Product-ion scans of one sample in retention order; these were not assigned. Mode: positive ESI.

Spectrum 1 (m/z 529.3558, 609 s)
Weak (<25%)	153.0483 / 235.1414 / 275.2165 / 305.2029 / 313.2176 / 328.0917 / 343.1454 / 359.7877 / 360.2961 / 395.2318 / 421.3480 / 432.1859 / 441.3163 / 463.9852 / 488.3043 / 489.2182 / 492.2132
Strong (>25%)	173.1660 / 322.0679 / 414.2930 / 487.2369 / 488.2380

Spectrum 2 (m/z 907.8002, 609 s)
Weak (<25%)	284.2657 / 284.2761 / 285.2783 / 312.2997
Strong (>25%)	283.2639 / 311.2946

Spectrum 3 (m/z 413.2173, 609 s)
Weak (<25%)	171.0054 / 283.2610 / 302.1484 / 346.0984 / 374.2727
Strong (>25%)	177.1573 / 185.1376 / 189.0854 / 201.1611 / 265.0161 / 295.2586 / 297.2713 / 297.2834 / 298.0099 / 301.1486 / 301.1599 / 302.1718 / 311.0341 / 371.1584 / 375.1187 / 395.4135

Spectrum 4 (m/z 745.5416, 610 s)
Weak (<25%)	181.0827 / 195.0970 / 195.1164 / 266.1800 / 407.3226 / 428.3276 / 457.1385 / 467.3746 / 468.3574 / 468.4145 / 468.4279 / 469.3830 / 475.3254 / 489.3241 / 490.3699 / 491.3377 / 503.3552 / 535.9246 / 551.5048 / 565.4113 / 573.4734 / 574.4811 / 576.4268 / 588.5075 / 624.3957 / 745.5405
Strong (>25%)	489.3605 / 490.3448

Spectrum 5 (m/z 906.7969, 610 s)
Weak (<25%)	284.2583 / 311.2874 / 312.2959
Strong (>25%)	283.2646 / 311.3000

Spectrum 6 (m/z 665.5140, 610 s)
Weak (<25%)	221.1065 / 268.2748 / 280.9925 / 284.2679 / 295.1589 / 310.3323 / 312.2963 / 318.2949 / 361.4384 / 363.1538 / 363.3387 / 366.0080 / 366.7358 / 367.9702 / 369.1920 / 373.7302 / 388.1066 / 452.3052 / 493.1868 / 529.3120 / 591.2069 / 605.4273 / 619.4169 / 629.5412
Strong (>25%)	283.2537 / 283.2661 / 311.2907 / 354.3546

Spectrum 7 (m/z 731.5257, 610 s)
Weak (<25%)	153.0560 / 225.0381 / 263.1668 / 279.1283 / 408.2491 / 434.2963 / 453.3709 / 461.3413 / 477.3414 / 520.3527 / 531.8137 / 603.5375
Strong (>25%)	181.0882 / 333.1772 / 424.1287 / 439.3452 / 448.3115 / 462.3243 / 475.3438 / 476.3482 / 564.3536 / 575.5128 / 579.5287 / 580.5394 / 601.5614 / 608.8600 / 638.0789 / 717.5959

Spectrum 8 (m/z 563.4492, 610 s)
Weak (<25%)	161.0546 / 306.1793
Strong (>25%)	208.1564 / 211.1331 / 311.2983 / 316.1716 / 367.4081 / 382.0928 / 393.3078 / 394.2220 / 429.3273 / 436.9427 / 441.1125 / 444.8112 / 464.2740 / 525.3809 / 531.3743 / 552.8248 / 557.5782

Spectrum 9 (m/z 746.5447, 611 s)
Weak (<25%)	181.0854 / 196.1032 / 207.1074 / 207.9620 / 209.1205 / 221.2349 / 349.2372 / 467.3492 / 490.3384 / 490.3678 / 502.0895 / 504.3727 / 517.3993 / 518.4288 / 519.4086 / 531.4899 / 552.5181 / 565.5085 / 566.5605 / 573.4830 / 574.4965 / 587.4998 / 675.5648
Strong (>25%)	195.1004 / 489.3413 / 489.3643 / 489.4405 / 503.3854

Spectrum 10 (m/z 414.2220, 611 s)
Strong (>25%)	151.0926 / 169.0043 / 172.1118 / 199.1394 / 201.1640 / 219.2079 / 297.2784 / 298.2796 / 301.1312 / 373.1155 / 373.1655 / 373.2571 / 374.2740 / 374.3033 / 375.1094 / 375.1266 / 376.0463 / 377.3280 / 378.2697 / 397.3555

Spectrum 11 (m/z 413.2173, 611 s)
Strong (>25%)	161.0269 / 172.1157 / 225.1090 / 259.1764 / 268.0352 / 280.7349 / 295.2637 / 297.2774 / 301.1499 / 302.1540 / 339.2504 / 371.1636 / 371.1773 / 373.1158 / 373.1313 / 375.2855 / 375.3364 / 376.2438 / 384.2903 / 394.4218 / 395.3618

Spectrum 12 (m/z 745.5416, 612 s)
Weak (<25%)	239.2279 / 249.1507 / 253.2478 / 297.2756 / 309.0267 / 321.2062 / 377.3964 / 441.2919 / 467.3781 / 475.3665 / 490.3382 / 490.3570 / 503.3860 / 552.5051 / 565.5089 / 565.5208 / 566.5093 / 574.4849 / 580.5479 / 594.8265 / 616.0934 / 659.5285 / 703.6196
Strong (>25%)	195.0986 / 475.3348 / 489.3564 / 551.5044 / 587.4999

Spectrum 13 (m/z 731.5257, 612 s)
Weak (<25%)	151.1507 / 153.0477 / 397.2368 / 407.3228 / 439.3256 / 448.3507 / 461.3252 / 462.3698 / 489.3758 / 525.3936 / 559.4540 / 571.8196 / 573.4647 / 579.5201 / 600.5295 / 600.9090 / 601.5005 / 602.5327 / 690.4763 / 731.5364
Strong (>25%)	425.3187 / 447.3141 / 447.3273 / 448.3226 / 453.3547 / 475.3493 / 587.4698 / 601.5248

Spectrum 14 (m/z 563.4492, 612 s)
Weak (<25%)	176.1433 / 280.1028 / 294.9549 / 304.9934 / 322.7968 / 363.2113 / 371.2596 / 393.2600 / 395.1538 / 433.2903 / 442.7970 / 448.3532 / 477.3954 / 478.3743 / 492.3282 / 493.8013 / 505.3384 / 520.3379
Strong (>25%)	209.0865 / 309.1712 / 310.3217 / 320.6535 / 363.2350 / 390.3356 / 441.8048

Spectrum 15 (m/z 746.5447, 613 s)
Weak (<25%)	278.2502 / 343.2403 / 363.8272 / 377.1914 / 488.9774 / 491.3641 / 517.3856 / 520.4157 / 550.4303 / 552.5003 / 565.5229 / 566.5363 / 570.4614 / 573.4975 / 574.4969 / 576.3301 / 587.5063 / 593.5715 / 618.0708 / 661.5493 / 703.4904 / 746.5381
Strong (>25%)	195.0969 / 489.3439 / 489.3654 / 490.3650 / 503.3648 / 551.5104

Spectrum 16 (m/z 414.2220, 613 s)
Strong (>25%)	175.0358 / 215.1756 / 268.0185 / 295.2164 / 295.2563 / 297.2818 / 298.3000 / 303.1529 / 310.1755 / 313.2031 / 329.2348 / 332.1441 / 341.2594 / 341.2764 / 372.1696 / 374.4145 / 375.1892 / 376.3265 / 377.2809

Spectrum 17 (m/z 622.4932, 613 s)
Strong (>25%)	151.0803 / 492.3114

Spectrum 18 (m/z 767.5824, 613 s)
Strong (>25%)	212.1061 / 236.1325 / 239.2368 / 243.1963 / 252.9980 / 263.1596 / 299.1555 / 321.2411 / 351.2227 / 394.0838 / 399.2657 / 437.2175 / 449.2507 / 458.3729 / 491.2689 / 506.4348 / 512.3730 / 515.3404 / 515.3589 / 528.3795 / 531.0389 / 534.5820 / 569.6566 / 614.9434 / 638.5671 / 695.4734 / 699.5059 / 728.5247

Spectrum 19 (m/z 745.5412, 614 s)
Weak (<25%)	195.1019 / 196.0978 / 209.0706 / 209.1151 / 443.1737 / 461.3171 / 461.3323 / 462.3284 / 467.3672 / 468.3895 / 475.3444 / 488.9469 / 489.3770 / 503.3820 / 517.3940 / 525.7161 / 551.5209 / 553.5562 / 559.8236 / 565.5168 / 573.4779 / 577.4634 / 587.4943 / 589.7385 / 648.8172 / 736.3350
Strong (>25%)	489.3576 / 490.3590

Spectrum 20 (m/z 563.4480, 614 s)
Strong (>25%)	164.1881 / 233.2346 / 254.1465 / 277.2307 / 281.2862 / 281.3056 / 282.2675 / 308.1575 / 326.3305 / 382.0854 / 415.3552 / 428.6659 / 429.2962 / 435.2757 / 441.7975 / 442.7978 / 449.2953 / 477.3633 / 553.6605

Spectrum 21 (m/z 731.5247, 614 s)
Weak (<25%)	239.0846 / 364.2219 / 447.3189 / 582.9951 / 693.5854 / 723.8834
Strong (>25%)	163.0697 / 211.0930 / 211.2089 / 239.2279 / 405.3497 / 447.2970 / 455.2880 / 461.3290 / 475.3263 / 475.3463 / 476.3510 / 504.3874 / 534.6293 / 553.5227 / 579.5316 / 580.5250 / 587.5184 / 601.5087 / 601.5300 / 664.4664 / 693.5438 / 723.3017

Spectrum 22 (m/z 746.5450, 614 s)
Weak (<25%)	169.0525 / 181.0816 / 195.0897 / 195.1058 / 211.2064 / 297.1535 / 411.3148 / 467.3605 / 467.3905 / 468.3947 / 475.3471 / 489.3049 / 489.3786 / 490.3660 / 504.3887 / 519.4839 / 523.3217 / 533.5635 / 551.5056 / 565.5229 / 573.4776 / 583.5521 / 587.4523 / 587.5156 / 590.2610 / 744.3353 / 744.7068
Strong (>25%)	489.3587

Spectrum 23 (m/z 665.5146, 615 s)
Weak (<25%)	161.1439 / 219.1305 / 241.1355 / 267.1691 / 268.2753 / 284.2614 / 307.2830 / 318.3022 / 347.0678 / 370.1599 / 421.3164 / 425.3564 / 429.3193 / 447.2774 / 531.2497 / 566.5908 / 569.2664 / 580.4459 / 606.5826 / 628.5812 / 629.5616 / 632.4745 / 650.6227 / 663.7356
Strong (>25%)	283.2574 / 283.2698 / 309.2811 / 311.2941

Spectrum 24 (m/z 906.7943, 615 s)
Weak (<25%)	255.2338 / 283.2515 / 284.2694 / 312.2917 / 312.3025
Strong (>25%)	283.2644 / 311.2939

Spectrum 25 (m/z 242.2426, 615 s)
Strong (>25%)	156.1697 / 174.0115 / 174.9418 / 181.1571 / 199.1743 / 200.1972 / 201.9781 / 202.9648 / 204.0940 / 240.7265 / 242.2447

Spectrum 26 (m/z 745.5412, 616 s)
Weak (<25%)	169.0516 / 181.1060 / 184.0829 / 250.1574 / 283.2493 / 303.0878 / 436.9408 / 448.3783 / 467.3565 / 467.3842 / 468.3692 / 469.3513 / 477.3182 / 490.2144 / 490.3630 / 491.3763 / 503.3714 / 517.3858 / 551.4947 / 551.5175 / 572.8605 / 573.4926 / 588.4905 / 623.0497 / 640.4132 / 685.5963
Strong (>25%)	195.1008 / 489.3633

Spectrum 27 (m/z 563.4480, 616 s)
Strong (>25%)	188.1509 / 215.1786 / 265.2253 / 281.3010 / 282.2802 / 308.1287 / 309.1392 / 340.1407 / 341.2223 / 345.3099 / 347.2537 / 362.1400 / 365.2262 / 371.1585 / 406.1076 / 420.2871 / 429.2988 / 430.3097 / 433.3023 / 438.0424 / 438.2479 / 510.8219 / 525.3965 / 552.4186

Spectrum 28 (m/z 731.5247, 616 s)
Weak (<25%)	181.0988 / 195.1022 / 207.2038 / 211.0926 / 253.2506 / 425.3360 / 447.3372 / 449.3255 / 461.3304 / 462.3412 / 473.8935 / 475.3189 / 476.3448 / 489.3366 / 503.3787 / 510.4689 / 573.5032 / 589.5591 / 602.5279 / 618.5541 / 704.4909
Strong (>25%)	153.0470 / 447.3014 / 475.3404 / 489.3820 / 579.5331 / 579.5594 / 580.5430

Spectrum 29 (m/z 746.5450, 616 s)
Weak (<25%)	181.0804 / 223.1273 / 239.2367 / 262.2235 / 282.2354 / 323.8372 / 373.3904 / 399.4351 / 432.3459 / 463.1947 / 467.3801 / 476.3506 / 481.9937 / 523.4961 / 526.0079 / 537.5059 / 551.5365 / 565.5244 / 573.4921 / 587.5139 / 588.5170 / 589.4356 / 731.2744
Strong (>25%)	195.0942 / 475.3320 / 489.3567 / 489.3698 / 490.3614

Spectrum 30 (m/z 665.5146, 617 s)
Weak (<25%)	163.1426 / 177.2117 / 284.2730 / 291.2563 / 293.2879 / 297.2946 / 309.1682 / 309.2792 / 310.2881 / 312.2975 / 324.1547 / 376.2945 / 393.2682 / 435.2544 / 444.9920 / 450.3514 / 511.3651 / 521.2913 / 537.2827 / 546.4097 / 569.8475 / 585.6390 / 607.6182 / 624.4963 / 628.5639
Strong (>25%)	283.2623 / 311.2932 / 665.5067

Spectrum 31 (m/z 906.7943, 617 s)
Weak (<25%)	312.3011
Strong (>25%)	283.2635 / 284.2660 / 311.2951

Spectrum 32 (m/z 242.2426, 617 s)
Strong (>25%)	158.9649 / 162.9451 / 174.0106 / 200.0486 / 201.9684 / 202.9836 / 203.0609

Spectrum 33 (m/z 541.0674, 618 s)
Strong (>25%)	506.3972

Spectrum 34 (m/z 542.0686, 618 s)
Strong (>25%)	299.1667

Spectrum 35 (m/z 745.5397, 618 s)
Weak (<25%)	181.0788 / 253.2529 / 296.1641 / 413.1067 / 467.3602 / 468.3825 / 476.3410 / 476.3639 / 490.3606 / 491.3503 / 505.3938 / 518.3994 / 547.3467 / 551.5180 / 565.5298 / 573.4951 / 574.4957 / 575.4869 / 587.4904 / 587.5187 / 591.5379 / 601.5234 / 649.4583
Strong (>25%)	195.0966 / 475.3398 / 489.3583 / 503.3801 / 551.4955

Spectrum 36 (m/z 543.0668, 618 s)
Strong (>25%)	231.8893 / 308.7870 / 379.2230 / 413.2847 / 451.3477 / 471.2841 / 486.3950 / 506.3854

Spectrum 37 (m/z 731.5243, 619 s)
Weak (<25%)	267.2634 / 271.1775 / 361.2345 / 377.2287 / 421.2809 / 447.3201 / 462.3401 / 462.4083 / 467.3564 / 475.3745 / 536.5051 / 546.8362 / 559.4918 / 578.3243 / 602.5314
Strong (>25%)	153.0514 / 323.1453 / 425.3282 / 439.3463 / 447.3003 / 449.3706 / 453.3640 / 461.3270 / 475.3346 / 579.5250 / 579.5493 / 601.5338 / 671.5069

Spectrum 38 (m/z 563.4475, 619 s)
Strong (>25%)	159.1407 / 226.2293 / 244.1566 / 278.1801 / 281.1861 / 311.2257 / 367.7942 / 378.2337 / 379.1620 / 391.2587 / 405.2962 / 407.3104 / 429.0194 / 433.3313 / 441.8086 / 461.3421 / 461.9390 / 469.3561 / 513.8634 / 524.3802 / 525.4365 / 526.4365 / 527.4380 / 536.2757

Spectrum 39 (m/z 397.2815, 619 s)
Strong (>25%)	162.0954 / 165.0392 / 281.2495 / 281.2647 / 281.3252 / 283.2692 / 289.8261 / 318.2122 / 326.2112 / 326.9642 / 327.9645 / 341.0007 / 341.0132 / 357.1501 / 357.2704 / 358.2847 / 378.2370

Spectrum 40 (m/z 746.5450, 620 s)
Weak (<25%)	181.0822 / 209.1157 / 291.1514 / 351.2141 / 355.2208 / 461.3203 / 467.3862 / 468.3777 / 475.3384 / 476.3602 / 487.9436 / 490.3568 / 490.3757 / 495.4079 / 503.4014 / 551.4944 / 551.5153 / 565.5150 / 573.4788 / 573.5056 / 574.4938 / 587.5084 / 588.4948 / 637.1047 / 675.6046 / 706.5127
Strong (>25%)	195.1033 / 489.3605

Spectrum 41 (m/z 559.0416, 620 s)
Weak (<25%)	159.8173 / 165.0865 / 298.2724 / 345.2060 / 347.2403 / 365.9751 / 375.8202 / 389.2560 / 445.2869 / 453.3489 / 457.3697 / 461.2943 / 471.3309 / 512.6093 / 557.4442
Strong (>25%)	417.3058 / 513.3649

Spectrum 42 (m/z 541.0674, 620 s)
Strong (>25%)	541.1195

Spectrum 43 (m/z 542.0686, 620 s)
Strong (>25%)	541.1202 / 542.1208

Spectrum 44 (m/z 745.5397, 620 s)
Weak (<25%)	181.0840 / 210.0507 / 223.1277 / 322.2467 / 411.9696 / 461.3439 / 467.3600 / 468.3644 / 477.3272 / 490.3540 / 491.3397 / 503.3630 / 523.4207 / 551.4894 / 565.5138 / 565.5350 / 573.4724 / 573.4971 / 588.5327 / 677.3895 / 731.2103
Strong (>25%)	195.0994 / 475.3456 / 489.3506 / 489.3713 / 489.4001 / 490.3710 / 551.5167

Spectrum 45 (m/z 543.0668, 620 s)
Strong (>25%)	437.2788 / 446.3504 / 486.3782 / 506.4170 / 541.3734

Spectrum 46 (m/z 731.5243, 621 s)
Weak (<25%)	153.0491 / 196.0995 / 203.1043 / 389.2642 / 447.2866 / 475.2678 / 477.3491 / 573.2346 / 573.4861 / 579.5664 / 581.5814 / 608.9371 / 619.4539 / 630.5510 / 637.4943 / 689.6473
Strong (>25%)	153.0544 / 439.3470 / 447.3044 / 448.3240 / 453.3579 / 461.3288 / 475.3367 / 476.3481 / 579.5222 / 579.5494 / 580.5256 / 601.5282

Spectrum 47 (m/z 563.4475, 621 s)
Strong (>25%)	174.8854 / 174.9422 / 176.0633 / 207.1004 / 249.1138 / 281.2968 / 298.0973 / 298.2887 / 310.3201 / 325.0082 / 393.2117 / 393.2680 / 396.2231 / 419.2256 / 422.2538 / 433.2856 / 447.3293 / 460.1181 / 466.2083 / 475.8458 / 493.9588 / 502.4131 / 521.3557 / 556.5771

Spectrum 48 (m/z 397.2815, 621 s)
Weak (<25%)	283.2656 / 311.2917 / 317.8633 / 341.1440 / 355.1535 / 358.1588
Strong (>25%)	172.1163 / 281.2440 / 283.2501 / 315.1608 / 326.9698 / 355.1650 / 357.2111 / 358.1459

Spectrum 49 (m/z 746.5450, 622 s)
Weak (<25%)	209.1166 / 405.2043 / 434.2683 / 437.3047 / 439.2639 / 461.3326 / 467.3614 / 475.3297 / 475.3468 / 475.3688 / 490.3569 / 503.3546 / 503.3716 / 551.4990 / 565.5187 / 565.5566 / 566.5572 / 573.4644 / 573.4982 / 574.4962 / 577.3922 / 579.5390 / 581.5456 / 587.5046 / 589.5019 / 702.6981
Strong (>25%)	195.0991 / 489.3641

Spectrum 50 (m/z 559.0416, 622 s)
Strong (>25%)	282.2806 / 303.2348 / 311.2874 / 319.2584 / 377.0439 / 418.2737 / 429.9237 / 436.3224 / 445.3546 / 458.4002 / 472.3394 / 490.2969 / 496.9165 / 497.4165 / 505.3150 / 515.4187 / 518.3986 / 519.4727 / 522.3975 / 525.3968 / 549.4484 / 557.4482

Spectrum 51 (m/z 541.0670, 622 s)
Strong (>25%)	541.1196

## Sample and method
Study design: Eelgrass (Zostera marina) leaf surface and whole tissue metabolites were compared across extraction methods by LC-MS/MS to understand chemical defence against epiphytic yeasts. Surface extracts were obtained by C18 adsorption or isopropanol dipping, and whole leaf extracts by methanol extraction before and after surface removal.
Sample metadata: run type: blank; method: UPLC-QTOF DDA MS/MS, 1 uL injection
Data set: Zostera 171106 CDWpeak 150-1200mz
Tags: seagrass
Repository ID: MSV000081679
